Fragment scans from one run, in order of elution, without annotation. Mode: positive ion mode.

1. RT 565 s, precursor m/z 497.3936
High (above 30% of base peak): [497.392]
Low (below 10%): [366.167 365.156 309.095 253.030 181.032 147.096 177.070 310.098 109.037 367.203 184.868 495.566 495.239 325.197 373.790 268.284 437.684]

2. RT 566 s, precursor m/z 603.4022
High (above 30% of base peak): [603.401 353.202]
Mid (10-30%): [490.310 601.481 225.060 600.461 545.376 151.054 493.272]
Low (below 10%): [346.230 354.205 121.077 494.276 124.061 107.060 185.115 559.404 177.146]

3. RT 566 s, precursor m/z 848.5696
High (above 30% of base peak): [184.055 667.602 631.530]
Mid (10-30%): [663.556 668.605 665.585 632.532 305.202 664.557]
Low (below 10%): [666.589 85.072 309.304 253.276 185.058 141.141 392.238 633.536 428.312]

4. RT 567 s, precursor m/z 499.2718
High (above 30% of base peak): [497.390 499.270 181.031]
Mid (10-30%): [153.034]
Low (below 10%): [97.038 195.093 284.803 182.031 109.040 497.276 181.064 335.215 249.089 235.124 496.468 123.019 184.871 263.112]

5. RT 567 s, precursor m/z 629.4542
High (above 30% of base peak): [325.204 629.455 627.456]
Mid (10-30%): [343.214 326.209 353.201 626.452 341.198 626.527 428.370 627.535 323.190]
Low (below 10%): [151.053 373.226 121.077 133.077 327.216 371.214]

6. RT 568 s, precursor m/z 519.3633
High (above 30% of base peak): [519.363]
Mid (10-30%): [407.235 517.383]
Low (below 10%): [408.236 500.481 280.252 237.133 295.103 516.355 309.089 253.031 225.028 365.174 184.872 363.169 83.058 177.066 165.073]

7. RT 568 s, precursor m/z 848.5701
High (above 30% of base peak): [184.054 667.604 631.529]
Mid (10-30%): [668.605 663.559 665.587 632.531 305.203 85.072 664.560 309.304 127.125]
Low (below 10%): [169.175 666.586 253.276 155.159 633.533 392.237]

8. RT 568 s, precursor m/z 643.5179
High (above 30% of base peak): [518.492 500.480 262.240 501.484 519.494 280.250]
Mid (10-30%): [641.440 520.503 263.243 502.492 640.444 640.947]
Low (below 10%): [264.254 281.254 353.198 95.057 521.509 503.495]

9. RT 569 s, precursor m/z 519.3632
High (above 30% of base peak): [519.362 517.382]
Mid (10-30%): [407.234]
Low (below 10%): [237.129 408.241 295.104 280.254 475.335 500.486 501.477 365.158 253.032 284.802]

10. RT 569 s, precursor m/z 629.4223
High (above 30% of base peak): [629.419 353.201]
Mid (10-30%): [343.214 627.458 151.054]
Low (below 10%): [354.203 626.527 341.199 325.204 168.082 626.451 344.220 428.368 627.539 371.212 375.244 400.276 327.220]

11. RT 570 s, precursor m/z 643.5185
High (above 30% of base peak): [500.480 518.491 262.240 501.483 519.493 280.252]
Mid (10-30%): [520.503 641.442 502.493 640.447 264.255 263.244]
Low (below 10%): [640.951 583.434 355.216 281.255 126.008 256.250]

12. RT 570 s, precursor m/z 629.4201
High (above 30% of base peak): [629.419 353.200]
Mid (10-30%): [343.215 341.199 627.452 151.055 354.205 626.445 325.205 626.531]
Low (below 10%): [371.214 168.082 627.534 309.208 342.201 323.186 326.208 344.217]

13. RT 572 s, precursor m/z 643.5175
High (above 30% of base peak): [518.490 500.479 262.239 501.483 519.493 280.253]
Mid (10-30%): [520.503 502.492 263.242 641.445 264.255 640.448]
Low (below 10%): [503.496 133.078 521.510 281.255 625.509 256.253]

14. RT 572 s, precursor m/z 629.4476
High (above 30% of base peak): [627.454 353.202 325.204 343.215 341.201 626.533 323.188 627.527]
Mid (10-30%): [626.448 342.204 326.205 428.368 147.096 327.220 149.112 344.216 135.095 354.204]

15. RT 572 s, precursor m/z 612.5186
High (above 30% of base peak): [612.520 502.311]
Mid (10-30%): [297.193 84.999 595.432 596.436]
Low (below 10%): [609.670 610.448 609.446 503.314 177.145 327.185 195.156 359.216 357.200 610.506 385.227 357.226]

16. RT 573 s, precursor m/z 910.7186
High (above 30% of base peak): [910.717]
Mid (10-30%): [683.523 517.275 747.504 104.080]
Low (below 10%): [684.532 184.054 132.078 419.245 851.557 908.603 908.693 86.069 518.279 907.635 445.286 892.612 685.529]

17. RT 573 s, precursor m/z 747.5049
High (above 30% of base peak): [184.055 747.505]
Mid (10-30%): [497.305]
Low (below 10%): [185.058 491.259 744.594 498.309 745.595]

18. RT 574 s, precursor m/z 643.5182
High (above 30% of base peak): [500.480 518.490 262.239 519.494 501.483]
Mid (10-30%): [280.252 502.493 520.504 264.257 641.450 263.242]
Low (below 10%): [640.444 521.506 503.500 334.303 625.506 387.209 245.211]

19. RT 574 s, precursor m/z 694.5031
High (above 30% of base peak): [694.504]
Mid (10-30%): [691.513]
Low (below 10%): [692.508 438.255 440.270 151.054 442.284 627.528 439.256 392.251 439.299 566.549 417.309 277.169 626.509 441.281 393.257 300.279]

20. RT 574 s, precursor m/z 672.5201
High (above 30% of base peak): [416.274 151.054 168.081 669.482 261.098 418.228 670.485 548.536]
Mid (10-30%): [367.182 304.178 417.275 434.287 609.446 355.215 290.163 530.523 422.261 669.589]

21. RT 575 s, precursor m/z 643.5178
High (above 30% of base peak): [518.491 500.479 262.240 519.492 501.484 280.252]
Mid (10-30%): [502.493 520.505 264.255 263.243 641.465]
Low (below 10%): [95.057 281.257 521.508 387.208 625.505 109.075 503.503]

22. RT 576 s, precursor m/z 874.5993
High (above 30% of base peak): [207.981 874.600 667.602]
Mid (10-30%): [668.608 686.618 787.570 120.943 689.581 818.610]
Low (below 10%): [685.612 759.537 184.054 208.985 687.619 814.575 690.590 872.640 813.592]

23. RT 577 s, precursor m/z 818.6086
High (above 30% of base peak): [759.532 184.054 818.607 760.538 146.960 635.537]
Mid (10-30%): [816.603 613.555 86.067 761.539 636.544]
Low (below 10%): [798.597 815.572 799.595 763.515 614.562 85.073 637.554]

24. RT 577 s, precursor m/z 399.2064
High (above 30% of base peak): [399.208]
Low (below 10%): [119.062 197.118 397.336 311.284 184.875]

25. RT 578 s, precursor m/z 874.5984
High (above 30% of base peak): [207.981 874.599 667.604]
Mid (10-30%): [668.607 686.613 689.583 872.658 813.583]
Low (below 10%): [685.620 818.607 208.984 759.534 120.941 871.726 787.563 690.593 85.072 184.054]

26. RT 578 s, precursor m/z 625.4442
High (above 30% of base peak): [622.029 625.443]
Mid (10-30%): [623.031 540.003]
Low (below 10%): [477.984 558.013 393.963 455.982 475.990 415.967 541.006 413.970]

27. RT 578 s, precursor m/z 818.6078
High (above 30% of base peak): [759.534 818.606 184.055 760.536 635.537 816.604 146.960]
Mid (10-30%): [613.556 761.540 636.542]
Low (below 10%): [86.067 798.596 763.514 637.548 757.513 799.597 614.558 762.536]

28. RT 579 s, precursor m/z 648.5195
High (above 30% of base peak): [520.505 502.494 264.256 503.499 521.510]
Mid (10-30%): [280.249 348.244 648.519 522.516 645.464 646.478 265.259 151.054 263.241 168.082 394.230 135.094]
Low (below 10%): [281.256]

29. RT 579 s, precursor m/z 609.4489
High (above 30% of base peak): [607.434 606.421]
Mid (10-30%): [355.180 354.207 309.207 85.000 351.183 179.049 465.289 297.192 355.215 177.147 135.094 325.206 323.206 357.238 339.181 357.191]

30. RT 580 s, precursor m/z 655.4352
High (above 30% of base peak): [655.434 353.200]
Low (below 10%): [354.204 151.053 653.493 532.508 514.499 276.255 168.082 597.451 325.205 169.085 253.182 518.489 399.207 515.497 135.094 334.301]

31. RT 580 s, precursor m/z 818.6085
High (above 30% of base peak): [759.532 818.608 184.055 760.536 635.538]
Mid (10-30%): [816.603 146.960 761.542 613.554 636.539 798.592]
Low (below 10%): [86.068 614.557 799.595 757.525 104.081 763.513 633.532]

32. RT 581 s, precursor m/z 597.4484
High (above 30% of base peak): [597.448 341.200]
Mid (10-30%): [595.432]
Low (below 10%): [342.205 325.202 339.184 343.213 323.187 594.425 175.130 326.210 147.092 457.356]

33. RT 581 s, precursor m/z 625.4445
High (above 30% of base peak): [622.029 625.443]
Mid (10-30%): [623.031 540.003]
Low (below 10%): [477.985 558.015 475.988 393.964 455.983 369.195 541.004 413.972]

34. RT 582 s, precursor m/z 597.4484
High (above 30% of base peak): [597.448 341.200]
Mid (10-30%): [595.433 342.202]
Low (below 10%): [325.204 339.186 343.214 594.420 340.182 595.317 323.189 326.209 147.094 107.061 253.180 281.177 135.093]

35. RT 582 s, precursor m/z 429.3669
High (above 30% of base peak): [165.070 427.201 367.179]
Mid (10-30%): [368.181 163.090 177.070 205.106 429.369 137.073 166.072 149.074 427.299]
Low (below 10%): [175.094 191.087 219.122 173.078 139.051 233.137]

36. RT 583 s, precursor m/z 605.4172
High (above 30% of base peak): [605.417 353.200]
Low (below 10%): [354.203 297.174 603.408 603.450 325.206 269.180 355.207 251.165 253.181 279.164 145.080 143.064 151.053 183.098 602.456 121.076]

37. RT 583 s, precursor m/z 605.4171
High (above 30% of base peak): [605.417 353.200]
Low (below 10%): [354.205 603.448 355.208 253.180 159.096 143.063 185.115 183.096 133.078 281.179 211.132]

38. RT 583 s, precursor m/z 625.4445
High (above 30% of base peak): [622.028]
Mid (10-30%): [623.031 625.444 540.004]
Low (below 10%): [477.985 558.015 475.989 393.964 541.006 455.983]

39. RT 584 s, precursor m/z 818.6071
High (above 30% of base peak): [759.532 818.608 760.535 184.055 635.538 146.960]
Mid (10-30%): [816.597 761.543 636.544 613.558]
Low (below 10%): [763.509 86.067 798.592 799.594 614.559 815.570 85.073 815.668]

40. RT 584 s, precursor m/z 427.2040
High (above 30% of base peak): [367.179 427.203 165.070]
Mid (10-30%): [368.183 177.071 191.090 163.091]
Low (below 10%): [149.073 203.088 295.153 175.090 184.871 166.076 261.174 219.124 147.095 239.169 425.287]

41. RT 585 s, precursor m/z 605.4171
High (above 30% of base peak): [605.417 353.200]
Mid (10-30%): [354.203]
Low (below 10%): [355.207 183.098 133.077]

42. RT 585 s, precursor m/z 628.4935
High (above 30% of base peak): [625.443 626.446]
Mid (10-30%): [626.535 151.053 341.199 625.519 371.210]
Low (below 10%): [369.198 299.190 253.181 428.370 325.202 197.115 373.231 343.212 84.999 145.079 297.173]

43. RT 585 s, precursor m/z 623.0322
High (above 30% of base peak): [623.032 540.004]
Mid (10-30%): [558.016 477.985 475.990 455.982 393.966]
Low (below 10%): [413.971 415.966 541.007 351.952 331.943 289.930 478.989 457.979]

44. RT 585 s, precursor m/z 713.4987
High (above 30% of base peak): [713.498]
Mid (10-30%): [711.539 369.198 184.054]
Low (below 10%): [429.219 653.471 349.190 428.371 430.226 370.198 387.207 710.644 710.537 654.485 711.632 329.204 325.261 402.290]

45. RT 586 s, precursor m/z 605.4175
High (above 30% of base peak): [605.417 353.200]
Mid (10-30%): [354.204]
Low (below 10%): [253.182 355.210 299.191 211.131 281.178 197.116 147.095 159.095 603.487 183.098 201.112 271.192 121.076 173.113 145.079]

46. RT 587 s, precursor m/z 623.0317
High (above 30% of base peak): [623.031 540.003]
Mid (10-30%): [477.985 558.014 475.991 393.964 455.982]
Low (below 10%): [415.968 413.969 331.945 541.007 351.953 457.976 371.213 289.931 287.938]

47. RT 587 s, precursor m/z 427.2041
High (above 30% of base peak): [427.204 165.070 367.179]
Mid (10-30%): [368.183 205.105 177.071]
Low (below 10%): [191.088 175.091 149.074 203.087 166.074 163.092 95.058 177.108 219.120 233.138 173.113 197.117]

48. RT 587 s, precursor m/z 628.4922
High (above 30% of base peak): [371.211 625.446 626.534]
Mid (10-30%): [373.227 372.214 626.451 625.526]
Low (below 10%): [428.368 151.054 253.181 369.196 299.189 84.999 374.230 402.289 160.100 281.179 341.203]

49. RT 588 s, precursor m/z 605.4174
High (above 30% of base peak): [605.417 353.200]
Low (below 10%): [354.205 271.193 133.078 197.116 603.492 171.097 187.092 119.060 355.206 211.130 199.131 145.078 183.097 107.060 602.467 201.107]

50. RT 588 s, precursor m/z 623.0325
High (above 30% of base peak): [623.032 540.004 477.986]
Mid (10-30%): [558.015 371.211 475.988 393.964 455.982 415.966 413.973 331.945 541.007]
Low (below 10%): [351.951 289.931 373.955 559.019 478.984 287.936]

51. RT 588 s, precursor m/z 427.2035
High (above 30% of base peak): [165.070 367.179 427.204]
Mid (10-30%): [177.072 205.105 191.088 163.092 149.074 368.183 219.120]
Low (below 10%): [166.075 175.092 233.140 201.111 275.188 137.073 177.106 203.089]

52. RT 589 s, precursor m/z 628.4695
High (above 30% of base peak): [371.211 628.462]
Mid (10-30%): [372.215 626.533 625.448]
Low (below 10%): [625.524 626.453 373.221 151.053 353.201 85.000 428.367 341.203 299.189 369.192]

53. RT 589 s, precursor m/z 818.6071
High (above 30% of base peak): [759.532 818.608 760.534 816.572 184.055 635.538]
Mid (10-30%): [146.960 636.541 613.552 323.105 798.586 86.068]
Low (below 10%): [761.538 815.572 815.654 614.560 655.424 799.599]

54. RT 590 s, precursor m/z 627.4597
High (above 30% of base peak): [627.460 371.212]
Mid (10-30%): [372.215 625.444 624.519]
Low (below 10%): [624.034 625.521 353.201 624.434 369.195 84.999 341.198 151.053 374.260 373.225 253.180 368.181 311.214]

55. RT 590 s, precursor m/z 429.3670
High (above 30% of base peak): [165.071]
Mid (10-30%): [163.091 177.071 205.105 191.089 429.366 427.203 367.179 166.074 149.074]
Low (below 10%): [219.121 233.137 175.093 137.073 167.050 187.093 201.111 173.115]

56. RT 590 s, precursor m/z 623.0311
High (above 30% of base peak): [623.032 540.004 477.985]
Mid (10-30%): [558.014 475.988 455.982 393.964 371.211 415.966 413.971]
Low (below 10%): [541.011 331.943 289.931 367.180 351.951 457.978 373.956 369.196]

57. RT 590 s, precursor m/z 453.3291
High (above 30% of base peak): [187.018]
Mid (10-30%): [188.020 453.329]
Low (below 10%): [223.080]

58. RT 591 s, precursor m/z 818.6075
High (above 30% of base peak): [759.533 818.607 760.536 184.055 816.569 635.538 146.961]
Mid (10-30%): [761.537 613.555 636.542]
Low (below 10%): [86.069 798.589 614.561 305.095 815.581 323.104 756.534 749.544]

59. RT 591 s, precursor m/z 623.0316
High (above 30% of base peak): [623.031 540.004 477.985]
Mid (10-30%): [558.015 393.964 475.989 455.982 413.971 541.006]
Low (below 10%): [331.944 415.966 367.181 351.952 369.198 289.931 457.982 287.935 353.948]

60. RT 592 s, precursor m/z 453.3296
High (above 30% of base peak): [187.019]
Mid (10-30%): [453.326 239.167 451.217 188.023]
Low (below 10%): [313.169 191.170 226.201 395.201 296.161 251.078 451.357 207.084]

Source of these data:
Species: Sarcophyton glaucum
Instrument: maXis
Extract: dichloromethane-methanol (1:1)
Material: soft coral, dried
Setting: marine, 5-30 m depth
Method: C18 reverse phase, ESI positive, maXis
Title: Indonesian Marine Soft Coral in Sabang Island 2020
